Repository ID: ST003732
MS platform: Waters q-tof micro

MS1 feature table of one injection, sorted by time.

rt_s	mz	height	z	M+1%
540	949.894	2.0e3	-	-
540	907.882	2.2e3	1	73
540	922.886	2.0e3	-	-
540	778.755	1.4e3	-	-
541	908.865	1.8e3	-	-
541	866.855	6.2e3	1	69
541	1035.871	4.2e3	1	71
541	593.588	3.4e3	1	34
541	922.875	1.7e3	-	-
541	1019.902	6.5e3	1	58
541	871.810	5.7e3	1	51
541	887.779	3.9e3	1	59
541	722.517	1.7e3	-	-
541	849.826	1.6e3	1	58
541	1140.933	1.4e3	-	-
542	1145.025	5.0e3	1	85
542	1055.970	2.5e3	1	47
542	1040.961	5.5e3	1	78
542	752.729	2.6e3	1	52
542	1113.919	2.1e3	-	-
542	908.825	1.9e3	-	-
542	1017.938	1.8e3	-	-
542	1046.919	1.4e3	1	55
542	1092.992	8.6e3	1	80
542	1124.973	2.6e3	-	-
542	1030.962	2.5e3	-	-
542	1149.978	2.1e3	-	-
542	1012.917	1.6e3	-	-
542	1061.880	1.5e3	1	67
542	960.821	1.5e3	-	-
542	1139.936	2.1e3	1	108
542	993.886	1.1e4	1	68
542	1009.859	6.9e3	1	73
542	877.723	3.7e3	1	54
542	861.750	3.5e3	1	58
542	1098.952	2.4e3	-	-
542	830.780	1.8e3	-	-
543	1119.009	9.1e3	1	76
543	1066.978	6.0e3	1	77
543	1029.957	3.6e3	-	-
543	1045.915	1.7e3	-	-
543	1061.893	1.5e3	1	69
543	909.833	2.1e3	-	-
543	887.766	4.3e3	1	86
543	1097.949	3.1e3	-	-
543	1123.963	2.8e3	1	93
543	1071.936	2.0e3	1	74
543	903.737	4.4e3	1	67
543	1171.040	2.0e3	1	98
543	722.511	1.9e3	-	-
544	1095.004	2.3e3	1	52
544	1114.929	2.0e3	-	-
544	1087.906	1.7e3	-	-
544	1003.940	3.1e3	-	-
545	967.870	8.7e3	1	66
545	983.843	6.8e3	1	65
545	965.925	1.4e3	1	26
545	1004.946	2.1e3	-	-
545	969.872	1.8e3	-	-
545	326.378	1.6e3	-	-
546	186.222	1.7e3	-	-
546	1145.012	1.6e3	-	-
546	936.897	9.0e3	1	63
546	941.852	3.5e3	1	70
546	722.516	1.7e3	-	-
546	957.825	3.4e3	1	67
546	994.871	1.8e3	-	-
546	301.143	1.5e3	-	-
547	1003.942	1.9e3	-	-
548	1119.001	1.5e3	-	-
548	1002.949	2.2e3	-	-
549	722.511	1.6e3	-	-
549	1093.001	1.5e3	-	-
550	997.861	1.4e3	1	56
550	925.861	1.9e3	1	44
550	1002.936	1.8e3	-	-
550	976.925	3.1e3	-	-
551	977.930	3.2e3	-	-
551	920.899	1.8e3	-	-
551	1147.039	6.5e3	1	95
551	1151.994	2.0e3	-	-
551	993.948	1.8e3	-	-
552	1121.026	1.0e4	1	83
552	978.940	3.4e3	1	45
552	1173.057	2.9e3	1	97
552	1043.979	9.4e3	1	40
552	1141.952	2.7e3	1	82
552	1090.929	1.6e3	-	-
552	1068.993	8.6e3	-	-
552	1063.908	2.8e3	1	84
552	1167.971	2.1e3	-	-
552	894.885	1.6e3	-	-
552	1125.982	3.4e3	1	88
552	1099.967	3.2e3	1	68
552	239.149	1.6e3	-	-
552	976.932	1.6e3	-	-
553	1095.007	8.6e3	1	87
553	1073.948	3.0e3	1	86
553	1115.937	3.0e3	1	63
553	1045.987	1.5e3	1	29
553	1069.994	6.0e3	1	55
553	1047.931	4.0e3	1	65
553	1153.006	1.9e3	-	-
553	1042.977	1.2e4	-	-
553	1037.892	4.8e3	1	70
553	1149.047	2.4e3	-	-
553	1089.921	2.3e3	-	-
553	1084.002	1.6e3	1	64
553	164.012	1.5e3	-	-
553	1145.034	1.5e3	-	-
553	1100.973	2.7e3	-	-
553	1057.990	2.4e3	-	-
554	1021.917	6.8e3	1	83
554	868.807	1.6e3	-	-
554	1145.021	1.5e3	-	-
554	879.733	1.4e3	1	67
554	889.779	9.1e3	1	58
554	905.753	7.4e3	1	70
554	936.857	2.3e3	-	-
554	867.801	1.7e3	1	66
554	858.808	6.6e3	1	79
554	1019.972	2.4e3	-	-
554	863.767	1.7e3	1	77
554	1120.002	1.5e3	-	-
554	780.760	2.0e3	1	68
554	301.144	1.6e3	-	-
555	1013.887	1.9e3	-	-
555	915.796	6.6e3	1	67
555	931.769	5.5e3	1	76
555	1031.969	2.7e3	1	77
555	893.808	1.5e3	-	-
555	995.900	8.8e3	1	75
555	1011.872	5.7e3	1	73
555	430.915	1.6e3	-	-
556	1047.921	1.6e3	-	-
556	1110.020	1.4e3	1	50
557	969.882	4.7e3	1	72
557	985.859	4.1e3	1	60
557	1056.985	1.7e3	-	-
557	1005.947	1.4e3	1	81
557	181.036	1.5e3	-	-
558	1147.038	2.0e3	1	86
558	301.139	1.8e3	-	-
558	326.379	1.7e3	-	-
558	1030.971	2.4e3	-	-
558	1094.996	1.4e3	-	-
558	339.347	1.4e3	-	-
559	1004.945	1.5e3	-	-
560	948.932	1.7e3	1	76
560	722.516	1.8e3	-	-
561	1154.010	1.7e3	1	102
561	1169.976	1.6e3	-	-
561	1149.060	4.4e3	1	89
561	1143.971	3.0e3	-	-
561	195.123	1.5e3	-	-
561	1092.942	4.0e3	1	53
561	1175.072	2.7e3	1	93
561	301.141	1.7e3	-	-
561	1100.023	1.5e3	-	-
561	1144.990	1.6e3	-	-
561	1170.977	1.6e3	-	-
562	1075.962	6.8e3	1	83
562	1149.053	5.1e3	-	-
562	1117.951	4.2e3	1	74
562	1101.978	3.9e3	1	89
562	1097.023	1.1e4	1	87
562	1123.038	6.8e3	1	83
562	1091.937	5.3e3	-	-
562	144.983	1.4e3	-	-
562	1127.996	2.8e3	1	86
562	708.511	1.4e3	-	-
562	1175.055	1.8e3	-	-
563	1049.947	7.7e3	1	71
563	1065.919	6.0e3	1	83
563	1087.020	2.2e3	1	37
563	1112.034	1.9e3	1	82
563	1047.996	1.7e3	-	-
563	430.909	1.4e3	-	-
563	1143.956	2.0e3	-	-
563	1074.022	2.2e3	-	-
563	1074.003	1.6e3	-	-
564	1024.933	3.5e3	1	38
564	1039.906	3.4e3	1	72
564	722.509	2.1e3	-	-
565	959.808	1.8e3	-	-
565	1091.917	1.7e3	-	-
565	933.784	6.1e3	1	69
565	917.810	5.9e3	1	78
565	1023.930	5.0e3	-	-
565	907.768	3.3e3	1	69
565	895.821	1.6e3	-	-
565	1169.991	1.6e3	-	-
565	1066.944	1.5e3	-	-
565	891.793	3.4e3	1	72
565	860.823	3.0e3	1	66
565	1040.903	1.7e3	-	-
565	959.794	2.6e3	-	-
566	938.870	1.2e4	1	84
566	664.458	2.9e3	-	-
566	1127.984	1.8e3	-	-
566	943.827	2.6e3	-	-
566	992.959	7.6e3	1	76
566	997.914	3.2e3	1	71
566	1111.041	1.9e3	1	102
566	960.808	2.4e3	1	62
566	1176.086	1.6e3	-	-
566	1085.020	3.2e3	1	94
566	1123.025	2.1e3	-	-
566	1033.980	1.5e3	1	63
566	1014.895	1.4e3	-	-
567	1063.959	1.6e3	-	-
567	1059.006	4.4e3	1	62
567	1089.981	1.5e3	-	-
567	1079.930	1.5e3	-	-
567	362.927	1.4e3	-	-
568	1032.992	2.1e3	1	104
568	383.370	1.4e3	-	-
569	1130.009	2.9e3	-	-
569	179.036	2.4e3	-	-
570	1151.068	3.7e3	-	-
570	1153.101	1.4e3	-	-
570	1131.012	2.9e3	1	39
571	1103.995	9.3e3	1	70
571	1119.969	6.0e3	1	84
571	1140.068	2.4e3	1	83
571	1125.055	8.1e3	1	99
571	1152.072	3.1e3	-	-
571	1146.987	2.5e3	-	-
571	1178.085	1.7e3	-	-
571	1115.049	2.7e3	1	38
571	1145.981	2.8e3	-	-
571	950.943	1.6e3	1	69
572	1077.978	1.0e4	1	76
572	1093.954	8.5e3	1	76
572	430.913	1.5e3	-	-
572	1114.052	3.0e3	-	-
572	1131.001	1.9e3	-	-
572	1156.032	1.4e3	-	-
572	1120.984	2.7e3	-	-
573	1051.962	5.3e3	1	67
573	1067.935	4.2e3	1	84
573	1094.986	2.2e3	-	-
573	362.927	1.4e3	-	-
574	1177.086	2.1e3	1	99
574	1079.003	1.8e3	-	-
575	961.818	2.2e3	1	65
575	909.779	2.1e3	1	63
575	940.888	7.0e3	1	72
575	893.812	2.4e3	-	-
575	945.840	2.2e3	1	69
575	914.872	8.9e3	1	80
575	1020.991	3.8e3	1	67
575	1021.979	1.6e3	1	55
575	1115.059	1.5e3	-	-
576	888.856	8.1e3	1	66
576	966.901	3.2e3	1	82
576	935.800	2.3e3	1	63
576	919.835	2.0e3	1	90
576	1025.942	1.5e3	1	55
576	883.767	1.4e3	-	-
576	889.853	4.4e3	1	45
576	862.838	4.0e3	1	67
576	919.823	2.1e3	1	87
576	1091.993	1.8e3	1	76
576	1087.041	3.9e3	1	101
576	1088.034	3.4e3	1	53
576	1113.068	2.1e3	-	-
576	836.822	2.6e3	1	59
576	301.141	1.7e3	-	-
577	1062.022	2.3e3	-	-
577	857.750	1.5e3	-	-
577	1061.024	2.1e3	-	-
578	1158.034	1.4e3	-	-
579	1174.013	1.5e3	1	87
579	1147.996	4.2e3	1	95
579	1132.026	6.6e3	1	75
579	1153.085	3.5e3	1	92
579	1168.097	1.7e3	1	71
579	1158.033	1.5e3	1	68
580	1106.011	1.0e4	1	68
580	1142.081	2.3e3	-	-
580	978.978	1.6e3	1	52
581	1121.984	6.6e3	1	76
581	1143.083	1.9e3	1	40
581	1078.065	1.4e3	-	-
582	1079.994	4.6e3	1	77
582	1095.969	4.1e3	1	71
584	1116.069	1.8e3	-	-
584	1115.074	1.5e3	-	-
585	664.454	2.0e3	-	-
585	664.460	2.3e3	-	-
585	942.901	1.4e3	1	93
585	911.796	1.7e3	1	90
585	890.872	5.5e3	1	63
585	916.889	2.5e3	1	77
585	895.823	1.7e3	1	50
585	1079.983	1.4e3	-	-
585	1059.045	2.7e3	1	63
586	722.510	2.2e3	-	-
586	891.884	2.7e3	-	-
586	864.855	8.0e3	1	70
586	1033.027	2.8e3	1	79
587	1037.988	1.9e3	-	-
587	869.809	1.8e3	1	54
587	885.787	3.3e3	-	-
587	1155.103	5.2e3	1	85
587	1160.056	2.4e3	-	-
587	1038.983	1.5e3	1	31
587	239.151	1.4e3	-	-
588	1176.031	1.4e3	1	108
588	1150.017	2.8e3	1	76
588	1129.088	8.2e3	1	83
589	1134.044	3.8e3	1	71
590	1103.070	5.8e3	1	72
590	1108.022	2.2e3	1	85
590	1124.001	1.6e3	1	82
592	664.455	2.1e3	-	-
593	1087.079	1.6e3	1	67
594	918.892	1.5e3	-	-
595	1061.057	3.0e3	1	68
595	1066.011	1.7e3	1	85
595	914.818	1.9e3	-	-
596	892.888	5.9e3	1	67
596	897.841	1.6e3	1	88
596	1158.121	2.0e3	-	-
596	430.915	1.9e3	-	-
596	1157.121	2.1e3	-	-
597	722.513	2.4e3	-	-
597	1131.102	1.4e3	1	81
598	722.503	1.9e3	-	-
